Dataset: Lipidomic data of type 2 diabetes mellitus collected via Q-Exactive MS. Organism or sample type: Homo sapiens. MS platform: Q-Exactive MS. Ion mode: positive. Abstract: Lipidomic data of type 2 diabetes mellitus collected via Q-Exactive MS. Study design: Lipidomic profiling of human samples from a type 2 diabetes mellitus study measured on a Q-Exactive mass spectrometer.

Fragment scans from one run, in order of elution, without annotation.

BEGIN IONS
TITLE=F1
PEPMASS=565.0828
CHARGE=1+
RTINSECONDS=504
59.0611 4
89.0601 6
116.9681 67
118.9839 4
195.0359 100
268.9488 6
310.9962 6
329.0065 7
354.4080 3
371.0538 64
372.0561 3
END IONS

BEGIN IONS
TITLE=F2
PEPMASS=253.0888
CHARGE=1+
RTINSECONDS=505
59.0612 100
81.0704 4
92.0217 4
108.9268 30
116.9681 45
126.9369 5
132.9627 10
150.9557 4
168.9838 22
195.0359 37
END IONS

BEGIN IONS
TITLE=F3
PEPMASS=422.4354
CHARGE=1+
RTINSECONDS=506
56.0502 7
57.0705 15
69.0706 9
70.0657 100
71.0862 17
73.0291 8
83.0859 18
89.0601 8
92.0186 9
92.0243 10
95.0860 7
112.0757 7
114.0915 35
128.1068 18
END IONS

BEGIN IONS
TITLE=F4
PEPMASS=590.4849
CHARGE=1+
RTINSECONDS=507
116.9681 100
134.9786 11
152.9888 5
195.0358 96
237.0826 96
238.0864 5
354.4084 31
355.4114 3
END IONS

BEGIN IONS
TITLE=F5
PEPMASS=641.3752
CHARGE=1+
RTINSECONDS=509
105.0702 6
116.9681 66
195.0358 100
361.2322 13
END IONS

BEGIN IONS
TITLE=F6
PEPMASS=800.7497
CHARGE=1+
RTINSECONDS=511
86.0969 13
104.1071 4
124.9997 6
184.0732 60
185.0768 9
217.0174 6
219.1740 16
354.4088 100
355.4135 10
782.5604 5
END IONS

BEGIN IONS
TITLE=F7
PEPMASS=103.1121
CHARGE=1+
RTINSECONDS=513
53.0030 39
58.0658 23
59.0500 7
60.0452 20
60.0534 6
60.0816 17
61.0292 100
72.0815 8
74.0971 43
84.0811 5
END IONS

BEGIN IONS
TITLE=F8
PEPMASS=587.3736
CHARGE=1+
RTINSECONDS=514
116.9682 12
195.0356 13
217.0176 100
279.2307 3
393.0338 18
393.3445 27
418.6897 3
END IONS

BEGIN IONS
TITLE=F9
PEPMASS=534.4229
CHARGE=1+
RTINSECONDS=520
81.0703 5
83.0860 3
95.0862 6
109.1013 3
116.9681 66
195.0359 100
340.3929 19
END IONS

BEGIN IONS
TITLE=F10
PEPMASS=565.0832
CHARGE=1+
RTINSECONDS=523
89.0603 6
116.9681 59
118.9839 4
133.0859 3
184.8551 4
195.0359 100
268.9494 6
310.9963 5
329.0078 8
371.0539 64
372.0575 5
END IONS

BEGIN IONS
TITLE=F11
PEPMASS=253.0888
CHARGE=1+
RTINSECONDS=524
59.0612 100
95.0860 4
108.9268 31
116.9681 49
126.9371 6
132.9631 8
150.9553 4
168.9839 20
193.0024 4
195.0359 39
END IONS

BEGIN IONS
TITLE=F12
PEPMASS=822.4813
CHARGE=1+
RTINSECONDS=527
86.0969 17
92.0199 3
124.9998 6
146.9818 6
184.0732 54
639.4956 11
763.4799 3
804.5469 4
822.4753 100
END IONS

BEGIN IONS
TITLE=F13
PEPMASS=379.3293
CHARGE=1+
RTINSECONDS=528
69.0706 4
83.0221 100
83.0861 4
89.0602 5
110.0603 12
116.0708 3
296.3314 4
319.2949 19
338.3420 4
379.3293 51
END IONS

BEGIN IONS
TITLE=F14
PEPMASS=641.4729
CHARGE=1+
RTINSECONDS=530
59.0606 4
116.9681 35
195.0360 52
325.2094 4
359.2165 5
361.2319 100
362.2357 6
641.4722 57
END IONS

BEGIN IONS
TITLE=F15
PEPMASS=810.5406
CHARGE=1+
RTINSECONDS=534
86.0970 19
124.9998 10
184.0732 100
185.0764 3
250.1020 3
810.5396 10
END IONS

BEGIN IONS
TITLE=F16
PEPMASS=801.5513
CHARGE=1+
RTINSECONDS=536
86.0969 7
116.9679 4
124.9997 4
184.0732 46
185.0769 4
195.0358 10
203.1433 3
219.1739 100
220.1771 6
354.4086 3
END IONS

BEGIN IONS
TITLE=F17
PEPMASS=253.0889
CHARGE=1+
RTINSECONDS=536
59.0612 100
95.0859 3
108.9267 24
116.9681 45
126.9373 3
132.9627 7
168.9838 15
195.0360 44
END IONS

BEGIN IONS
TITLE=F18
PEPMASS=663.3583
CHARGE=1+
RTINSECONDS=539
217.0178 100
326.3424 7
327.0775 11
383.1399 15
439.2017 12
469.3282 61
470.3305 9
495.2654 24
551.3229 5
607.3946 13
END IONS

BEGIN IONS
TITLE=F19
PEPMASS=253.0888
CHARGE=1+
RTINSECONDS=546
59.0612 100
108.9267 38
116.9682 51
126.9366 6
132.9629 11
150.9557 3
168.9839 23
193.0023 4
195.0360 39
END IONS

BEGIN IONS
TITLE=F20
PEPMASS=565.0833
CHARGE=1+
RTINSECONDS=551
59.0612 4
89.0602 6
116.9682 57
118.9838 3
195.0360 100
268.9498 7
310.9966 5
329.0072 9
371.0540 62
372.0582 4
END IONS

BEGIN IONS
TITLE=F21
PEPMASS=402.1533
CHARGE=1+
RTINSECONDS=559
70.0530 12
83.0609 10
84.0688 4
105.0700 4
118.0652 5
173.0210 9
200.0675 10
212.0691 5
229.0953 9
241.0942 16
257.0894 5
374.1470 100
375.1498 9
402.1536 19
END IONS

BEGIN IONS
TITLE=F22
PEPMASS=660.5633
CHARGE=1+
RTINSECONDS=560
116.9681 11
195.0361 13
237.0828 11
424.4873 100
425.4901 11
END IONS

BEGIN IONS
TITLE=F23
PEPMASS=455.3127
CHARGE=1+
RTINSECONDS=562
67.9285 3
71.0862 6
101.8934 4
109.1013 4
133.1213 4
196.2418 4
301.1416 16
375.2717 4
413.2659 100
414.2683 50
455.3083 73
END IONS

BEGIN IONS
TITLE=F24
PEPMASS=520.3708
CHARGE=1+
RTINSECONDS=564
59.0611 4
60.0815 9
89.0602 13
116.9681 68
133.0857 7
195.0359 100
503.3052 7
END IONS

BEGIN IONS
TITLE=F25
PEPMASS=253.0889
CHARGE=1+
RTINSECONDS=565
59.0612 100
108.9267 41
116.9681 51
126.9369 6
132.9629 9
150.9559 4
168.9837 25
195.0360 37
END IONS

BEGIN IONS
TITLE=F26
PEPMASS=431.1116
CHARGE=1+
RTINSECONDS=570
57.0706 4
60.0815 4
69.0705 12
71.0861 5
83.0860 4
92.0213 12
116.9681 100
134.9783 9
167.0702 25
195.0359 94
237.0824 65
END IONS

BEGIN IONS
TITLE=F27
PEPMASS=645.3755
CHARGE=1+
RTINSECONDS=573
92.0192 22
92.0253 10
102.1017 5
183.7903 6
645.3736 100
END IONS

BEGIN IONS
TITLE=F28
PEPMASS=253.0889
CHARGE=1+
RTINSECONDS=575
59.0612 100
108.9268 34
116.9681 50
126.9370 5
132.9628 8
150.9559 3
168.9838 19
195.0360 50
END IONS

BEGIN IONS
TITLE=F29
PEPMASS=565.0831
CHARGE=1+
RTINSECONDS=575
89.0601 6
116.9681 61
118.9837 4
184.8554 3
195.0359 100
268.9493 7
310.9967 5
329.0064 9
353.0426 3
370.4054 4
371.0538 62
372.0564 3
END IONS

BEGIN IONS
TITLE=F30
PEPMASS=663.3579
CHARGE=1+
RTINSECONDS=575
60.0816 3
86.0971 14
124.9999 10
184.0732 100
185.0768 21
217.0175 59
327.0778 6
383.1397 7
426.4937 3
439.2029 11
469.3272 34
495.2646 20
551.3253 4
607.3888 8
END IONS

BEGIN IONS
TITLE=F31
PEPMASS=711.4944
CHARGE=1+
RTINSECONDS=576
59.0612 100
92.0216 10
119.0855 26
END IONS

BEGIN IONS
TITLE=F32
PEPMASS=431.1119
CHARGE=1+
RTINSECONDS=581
85.0656 3
92.0193 4
116.9681 100
134.9788 8
195.0360 86
237.0826 87
END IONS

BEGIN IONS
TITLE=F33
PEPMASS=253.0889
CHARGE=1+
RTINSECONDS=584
59.0612 100
108.9268 36
116.9682 52
126.9370 7
132.9630 11
150.9558 3
168.9838 23
195.0360 42
END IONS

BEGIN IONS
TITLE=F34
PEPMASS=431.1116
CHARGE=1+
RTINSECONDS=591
116.9681 100
134.9784 5
195.0359 86
237.0825 69
END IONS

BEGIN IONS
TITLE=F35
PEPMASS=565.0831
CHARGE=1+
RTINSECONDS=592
89.0602 4
116.9681 57
118.9836 4
159.0146 3
184.8558 3
195.0359 100
268.9494 8
310.9962 6
329.0068 9
370.4048 4
371.0539 64
372.0569 3
END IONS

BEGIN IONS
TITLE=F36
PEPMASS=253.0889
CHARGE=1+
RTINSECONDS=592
59.0612 100
108.9267 32
116.9681 48
126.9371 6
132.9626 8
168.9837 19
195.0359 41
END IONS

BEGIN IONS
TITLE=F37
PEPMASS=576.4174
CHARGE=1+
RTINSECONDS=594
57.0707 10
81.0704 4
95.0858 6
251.0462 67
307.1089 67
308.1116 6
363.1713 100
364.1743 9
419.2341 39
420.2358 5
475.2969 60
476.3004 8
520.3545 75
521.3591 11
END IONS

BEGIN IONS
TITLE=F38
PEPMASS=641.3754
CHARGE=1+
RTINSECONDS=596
111.0919 32
116.9681 68
195.0359 100
END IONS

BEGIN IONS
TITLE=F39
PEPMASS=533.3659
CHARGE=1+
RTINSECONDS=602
59.0612 18
67.0549 3
81.0703 3
95.0860 4
116.9681 53
134.9781 4
195.0359 100
235.0782 42
475.3136 12
END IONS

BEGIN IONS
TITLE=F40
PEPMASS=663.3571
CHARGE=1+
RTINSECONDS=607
59.0611 14
184.0736 6
217.0175 100
327.0775 8
383.1400 7
439.2046 11
469.3284 60
470.3295 7
495.2641 21
607.3884 8
END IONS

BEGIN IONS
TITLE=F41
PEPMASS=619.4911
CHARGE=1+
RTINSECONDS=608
59.0612 17
92.0179 3
92.0238 6
104.1072 8
195.0364 3
339.1900 3
339.2499 43
341.2059 82
342.2086 4
619.4955 100
END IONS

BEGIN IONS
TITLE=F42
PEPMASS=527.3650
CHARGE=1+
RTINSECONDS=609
57.0707 17
59.0612 4
69.0705 11
71.0861 4
85.1016 4
92.0232 6
303.1137 47
359.1765 62
415.2390 100
415.2951 3
416.2436 12
471.3017 48
472.3053 8
527.3591 57
END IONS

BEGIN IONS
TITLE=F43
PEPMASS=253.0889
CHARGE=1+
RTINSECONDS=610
59.0611 100
108.9268 17
116.9681 48
132.9632 3
168.9838 12
195.0360 37
END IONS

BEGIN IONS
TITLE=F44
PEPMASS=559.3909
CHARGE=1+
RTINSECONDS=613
55.9259 3
57.0706 11
81.0706 4
100.1126 8
185.0360 12
261.0675 11
279.0777 16
317.1306 8
335.1402 47
391.2018 100
392.2061 9
447.2657 52
503.3280 99
504.3340 14
END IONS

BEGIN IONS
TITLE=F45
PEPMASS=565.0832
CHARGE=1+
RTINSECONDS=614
89.0601 6
116.9681 60
118.9838 4
133.0858 3
159.0145 3
195.0359 100
268.9495 6
310.9966 6
329.0069 9
371.0536 72
372.0569 4
END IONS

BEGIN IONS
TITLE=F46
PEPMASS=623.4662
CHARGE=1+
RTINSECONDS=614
57.0706 10
159.0318 4
242.1049 14
243.0891 12
252.0896 5
326.1626 35
588.4274 3
606.4391 100
607.4407 13
END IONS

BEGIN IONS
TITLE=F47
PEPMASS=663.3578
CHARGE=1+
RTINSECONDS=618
59.0610 9
92.0184 10
92.0247 7
184.0729 7
217.0178 100
327.0780 12
383.1390 9
439.2029 11
469.2647 4
469.3278 68
470.3320 8
495.2648 19
551.3247 4
607.3913 8
END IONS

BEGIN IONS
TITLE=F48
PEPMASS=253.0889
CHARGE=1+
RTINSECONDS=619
59.0612 100
108.9268 37
116.9681 45
126.9371 7
132.9629 11
168.9837 26
195.0360 39
END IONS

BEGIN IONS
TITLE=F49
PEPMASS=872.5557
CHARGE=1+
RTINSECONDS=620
86.0970 19
124.9997 10
184.0732 100
872.5576 12
END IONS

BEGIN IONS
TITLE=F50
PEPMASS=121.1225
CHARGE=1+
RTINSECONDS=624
51.0339 13
53.0029 91
57.0297 16
59.0499 100
60.0452 94
60.0532 78
61.0293 22
65.0393 34
67.8823 15
87.0957 15
91.0551 17
93.0450 44
111.0451 18
END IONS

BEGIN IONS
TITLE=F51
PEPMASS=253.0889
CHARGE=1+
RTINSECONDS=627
59.0612 100
108.9268 33
116.9681 50
126.9371 5
132.9630 9
150.9557 3
168.9838 23
193.0022 4
195.0360 44
END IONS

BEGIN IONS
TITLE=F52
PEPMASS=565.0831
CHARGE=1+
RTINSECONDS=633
89.0602 5
116.9681 61
118.9836 4
159.0143 3
184.8553 3
195.0358 100
268.9490 7
310.9961 6
329.0068 8
353.0438 3
371.0537 60
372.0560 3
END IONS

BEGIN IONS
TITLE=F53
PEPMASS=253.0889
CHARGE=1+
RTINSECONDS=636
59.0612 100
92.0201 5
108.9268 35
116.9681 50
126.9371 6
132.9632 8
150.9558 4
168.9838 21
195.0360 44
END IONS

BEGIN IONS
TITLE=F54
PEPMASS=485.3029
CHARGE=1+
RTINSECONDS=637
51.0054 6
51.9651 5
57.0706 7
59.0611 27
60.0816 8
64.0882 6
80.0306 6
110.0333 7
114.9509 7
390.6830 8
485.2995 100
END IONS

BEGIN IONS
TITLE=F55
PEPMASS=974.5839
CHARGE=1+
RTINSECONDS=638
86.0970 15
124.9999 10
184.0732 100
780.5529 25
781.5563 5
END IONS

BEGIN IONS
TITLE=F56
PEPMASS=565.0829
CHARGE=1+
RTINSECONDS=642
89.0602 4
116.9681 58
118.9837 3
184.8557 4
195.0359 100
211.1799 3
268.9493 7
310.9965 6
329.0065 9
371.0538 65
372.0570 5
END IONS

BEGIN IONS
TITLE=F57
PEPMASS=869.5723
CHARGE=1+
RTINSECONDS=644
86.0969 14
124.9997 7
184.0731 100
675.5417 12
END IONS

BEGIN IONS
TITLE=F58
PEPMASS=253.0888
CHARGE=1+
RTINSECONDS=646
59.0612 100
108.9267 28
116.9681 43
126.9371 7
132.9625 8
150.9553 4
168.9836 20
195.0360 45
END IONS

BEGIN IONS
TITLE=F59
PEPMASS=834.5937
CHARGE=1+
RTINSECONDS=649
86.0970 10
92.0218 19
184.0734 32
224.2372 10
236.2369 100
237.2400 5
252.2667 4
254.2480 5
264.2683 59
282.2792 4
492.4773 44
493.4805 5
514.4563 4
816.5731 11
END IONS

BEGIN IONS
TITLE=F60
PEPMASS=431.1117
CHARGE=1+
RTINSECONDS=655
116.9681 100
134.9785 8
165.0908 3
167.0702 12
195.0360 96
237.0826 81
END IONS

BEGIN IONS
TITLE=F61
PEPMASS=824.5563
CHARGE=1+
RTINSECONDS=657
60.0816 4
86.0969 17
92.0205 3
124.9999 6
184.0731 100
824.5569 11
END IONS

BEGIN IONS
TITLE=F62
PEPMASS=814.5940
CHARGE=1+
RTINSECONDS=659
60.0815 3
86.0969 19
124.9998 10
184.0731 100
544.3386 19
END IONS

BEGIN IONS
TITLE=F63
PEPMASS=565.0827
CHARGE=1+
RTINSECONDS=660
89.0602 8
116.9681 59
118.9840 5
133.0858 5
184.8555 3
195.0359 100
268.9496 7
310.9959 4
329.0065 10
371.0538 69
372.0565 4
END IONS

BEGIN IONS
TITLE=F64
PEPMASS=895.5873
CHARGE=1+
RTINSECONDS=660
86.0968 14
124.9997 7
184.0729 100
701.5574 14
END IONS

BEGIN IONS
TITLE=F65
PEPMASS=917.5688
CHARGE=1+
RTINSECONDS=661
71.0735 3
86.0969 25
146.9816 24
184.0733 4
540.4748 76
541.4792 10
664.4664 22
665.4680 3
723.5399 100
724.5422 18
END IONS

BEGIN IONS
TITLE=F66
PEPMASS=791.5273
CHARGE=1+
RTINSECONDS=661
71.0737 5
86.0969 45
146.9817 35
184.0733 52
195.0357 4
310.3078 7
540.4753 100
541.4783 17
597.4413 5
609.7542 4
664.4657 20
723.4206 5
723.5396 99
724.5453 23
END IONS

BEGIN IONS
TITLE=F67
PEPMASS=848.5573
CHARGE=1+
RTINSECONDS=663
86.0969 21
124.9998 11
184.0731 100
185.0763 3
848.5540 13
END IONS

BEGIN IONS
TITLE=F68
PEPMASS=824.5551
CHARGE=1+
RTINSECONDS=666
60.0815 3
86.0969 17
124.9999 9
184.0731 100
824.5560 11
END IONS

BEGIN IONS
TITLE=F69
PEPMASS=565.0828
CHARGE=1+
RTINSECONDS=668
89.0602 6
116.9681 58
118.9837 3
133.0858 3
159.0146 3
184.8559 4
195.0359 100
196.0385 4
268.9493 7
310.9961 6
329.0068 9
353.0404 3
371.0539 66
372.0581 3
END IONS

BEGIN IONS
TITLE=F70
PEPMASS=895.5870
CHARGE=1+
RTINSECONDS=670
86.0969 14
124.9999 7
184.0731 100
701.5579 15
END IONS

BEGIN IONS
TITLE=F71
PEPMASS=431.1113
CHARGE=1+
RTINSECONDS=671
116.9680 100
134.9783 7
167.0699 6
195.0357 85
237.0825 68
END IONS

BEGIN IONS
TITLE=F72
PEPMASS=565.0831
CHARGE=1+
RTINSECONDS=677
89.0602 5
116.9681 62
118.9837 3
159.0147 4
184.8559 4
195.0359 100
268.9498 6
310.9962 7
329.0067 10
371.0538 72
372.0571 4
END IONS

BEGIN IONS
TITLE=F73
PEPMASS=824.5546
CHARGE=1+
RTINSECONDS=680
60.0815 3
86.0969 19
124.9998 10
184.0731 100
824.5581 13
END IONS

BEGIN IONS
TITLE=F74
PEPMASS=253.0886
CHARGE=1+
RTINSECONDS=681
59.0612 100
108.9268 35
116.9681 45
126.9368 6
132.9630 11
168.9839 32
193.0029 3
195.0359 47
END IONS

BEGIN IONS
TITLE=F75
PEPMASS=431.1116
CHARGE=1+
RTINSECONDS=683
69.0705 3
71.0862 3
116.9681 100
134.9785 10
166.0943 4
167.0703 13
195.0359 94
237.0825 93
END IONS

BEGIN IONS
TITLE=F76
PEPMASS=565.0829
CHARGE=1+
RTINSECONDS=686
89.0602 8
116.9681 60
118.9836 5
133.0858 3
159.0150 4
195.0360 100
268.9497 7
310.9960 5
329.0068 10
353.0423 4
371.0539 68
372.0583 5
END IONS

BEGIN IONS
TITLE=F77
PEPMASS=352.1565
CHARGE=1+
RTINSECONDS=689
58.0658 8
83.0612 12
109.0450 10
123.0242 16
138.0710 11
150.0712 10
179.0975 12
191.0974 12
212.0873 13
239.0971 9
253.1127 12
281.1328 21
324.1500 100
352.1576 13
END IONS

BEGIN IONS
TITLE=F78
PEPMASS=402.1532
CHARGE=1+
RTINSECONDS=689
70.0532 18
83.0610 15
89.0599 5
92.0186 4
92.0241 4
173.0206 14
198.0521 5
200.0682 4
216.0623 9
241.0950 19
341.3599 13
374.1468 100
375.1503 8
402.1539 18
END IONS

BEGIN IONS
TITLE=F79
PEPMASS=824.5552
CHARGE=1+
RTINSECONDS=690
60.0815 3
86.0969 16
124.9998 9
184.0731 100
824.5552 12
END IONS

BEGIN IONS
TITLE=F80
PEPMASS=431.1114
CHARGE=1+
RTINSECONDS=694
116.9680 100
134.9784 4
165.0909 7
167.0697 7
195.0359 81
237.0826 74
END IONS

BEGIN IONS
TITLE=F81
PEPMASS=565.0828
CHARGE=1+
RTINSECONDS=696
89.0601 5
116.9681 67
118.9838 4
159.0147 3
184.8560 4
195.0359 100
268.9493 7
310.9966 6
329.0068 9
353.0439 4
371.0538 70
372.0572 4
END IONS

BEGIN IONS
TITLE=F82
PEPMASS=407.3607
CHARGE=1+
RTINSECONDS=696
69.0706 4
73.0289 4
83.0221 100
89.0600 6
324.3622 65
347.3284 20
367.3672 20
407.3598 61
END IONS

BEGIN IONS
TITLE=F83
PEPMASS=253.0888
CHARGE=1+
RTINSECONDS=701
59.0611 100
92.0199 5
108.9267 33
116.9681 46
126.9370 8
132.9629 13
150.9555 4
168.9837 24
193.0035 4
195.0358 43
211.0311 4
END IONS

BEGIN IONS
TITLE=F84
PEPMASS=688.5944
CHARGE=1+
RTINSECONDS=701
86.0970 5
116.9681 14
184.0732 30
195.0361 14
237.0825 11
452.5185 100
453.5215 15
END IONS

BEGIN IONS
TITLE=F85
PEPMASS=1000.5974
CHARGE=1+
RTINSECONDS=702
86.0969 18
124.9998 11
184.0731 100
806.5681 27
807.5710 6
END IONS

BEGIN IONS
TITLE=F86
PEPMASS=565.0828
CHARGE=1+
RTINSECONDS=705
89.0601 6
116.9681 58
118.9835 3
159.0149 4
184.8560 3
195.0359 100
268.9490 7
310.9969 7
329.0068 9
371.0540 73
372.0555 4
END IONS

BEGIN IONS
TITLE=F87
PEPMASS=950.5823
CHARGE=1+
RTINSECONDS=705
86.0969 16
124.9998 9
184.0731 100
756.5524 27
757.5563 4
END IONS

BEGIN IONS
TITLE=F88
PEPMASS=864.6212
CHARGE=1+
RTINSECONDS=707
60.0815 4
86.0969 14
124.9998 8
184.0731 100
806.5681 18
807.5667 3
END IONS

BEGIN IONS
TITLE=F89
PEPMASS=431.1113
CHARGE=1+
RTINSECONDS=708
71.0863 3
92.0197 4
116.9681 100
134.9787 6
165.0910 12
166.0950 4
167.0703 5
195.0359 79
237.0825 85
238.0850 4
END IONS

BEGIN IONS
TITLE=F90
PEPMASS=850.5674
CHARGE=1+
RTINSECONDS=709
86.0969 19
125.0000 8
184.0731 100
185.0764 5
850.5690 10
END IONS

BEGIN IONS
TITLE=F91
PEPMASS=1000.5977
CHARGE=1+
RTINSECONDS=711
86.0969 18
124.9997 11
184.0730 100
806.5678 28
807.5712 5
END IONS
